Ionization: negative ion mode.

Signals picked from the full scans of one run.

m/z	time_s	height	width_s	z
195.913	1108	2.0e0	3	-
297.820	1109	6.7e0	4	-
144.889	1109	5.1e0	4	-
144.949	1109	3.0e0	9	-
731.605	1109	3.0e0	3	-
566.739	1109	3.0e0	4	-
420.783	1110	1.6e1	4	-
101.942	1110	1.2e1	5	-
425.767	1110	2.0e0	5	-
173.865	1110	2.9e1	9	-
145.931	1110	1.8e1	8	-
162.926	1110	6.1e0	5	-
152.892	1111	1.5e1	6	-
100.955	1111	7.1e0	3	-
456.746	1111	5.1e0	5	-
333.775	1111	3.0e0	7	-
704.609	1111	2.0e0	4	-
183.013	1112	2.1e1	15	-
116.925	1112	2.0e1	2	-
379.786	1112	7.1e0	4	-
100.928	1112	8.0e0	3	-
165.907	1112	6.1e0	6	-
136.911	1112	4.1e0	4	-
146.935	1113	3.5e1	8	-
395.834	1113	3.0e0	5	-
720.578	1113	3.0e0	3	-
160.890	1114	1.0e1	3	-
104.926	1114	7.1e0	4	-
134.987	1114	1.5e1	12	-
115.924	1114	5.2e0	5	-
504.751	1115	5.6e0	4	-
417.796	1115	5.1e0	4	-
136.863	1115	3.4e0	5	-
573.677	1115	2.0e0	5	-
145.927	1115	1.6e1	5	-
116.928	1115	1.3e1	18	-
364.783	1115	7.1e0	5	-
465.788	1115	3.0e0	4	-
307.853	1116	2.4e1	5	-
103.948	1116	4.1e0	5	-
103.922	1116	1.3e1	4	-
422.795	1116	6.1e0	5	-
129.878	1116	4.9e0	6	-
151.925	1116	3.0e0	6	-
173.869	1117	3.3e1	13	-
263.870	1117	2.3e1	4	-
146.937	1118	3.3e1	17	-
219.865	1118	5.1e0	3	-
252.832	1118	5.1e0	4	-
193.906	1118	2.0e0	4	-
162.985	1118	1.0e1	4	-
294.824	1118	6.1e0	6	-
182.898	1118	2.0e0	5	-
558.679	1119	3.0e0	5	-
569.752	1119	2.0e0	4	-
134.984	1119	1.6e1	10	-
158.888	1119	7.1e0	6	-
568.710	1119	2.0e0	3	-
324.812	1119	2.0e0	4	-
206.912	1120	4.1e0	4	-
492.688	1120	3.0e0	5	-
521.717	1120	3.0e0	5	-
190.925	1121	2.9e1	8	-
174.874	1121	1.4e1	5	-
160.887	1121	9.8e0	5	-
156.890	1121	7.1e0	5	-
128.926	1121	4.1e0	3	-
117.928	1121	3.0e0	5	-
250.823	1121	3.0e0	4	-
716.617	1121	2.0e0	4	-
379.788	1121	6.1e0	5	-
385.778	1121	2.0e0	4	-
300.865	1122	4.1e0	8	-
650.613	1122	3.0e0	5	-
662.661	1122	2.0e0	4	-
159.893	1123	1.3e1	6	-
388.797	1123	5.1e0	5	-
134.868	1124	6.1e0	7	-
539.748	1124	2.0e0	5	-
145.887	1124	4.1e0	2	-
642.654	1124	3.0e0	5	-
479.781	1124	3.0e0	5	-
352.847	1125	1.3e1	5	-
178.974	1125	1.2e1	5	-
118.990	1125	8.9e0	7	-
290.794	1125	3.0e0	6	-
235.924	1125	3.0e0	4	-
262.853	1125	1.3e1	6	-
570.669	1125	7.1e0	3	-
561.657	1126	2.0e0	4	-
523.678	1126	3.0e0	4	-
103.918	1127	1.8e1	11	-
217.859	1127	2.3e1	12	-
582.709	1127	4.1e0	4	-
541.744	1128	5.1e0	4	-
162.895	1128	1.6e1	7	-
190.880	1129	4.1e0	4	-
222.830	1129	2.0e0	3	-
210.950	1129	6.1e0	4	-
492.732	1129	3.0e0	5	-
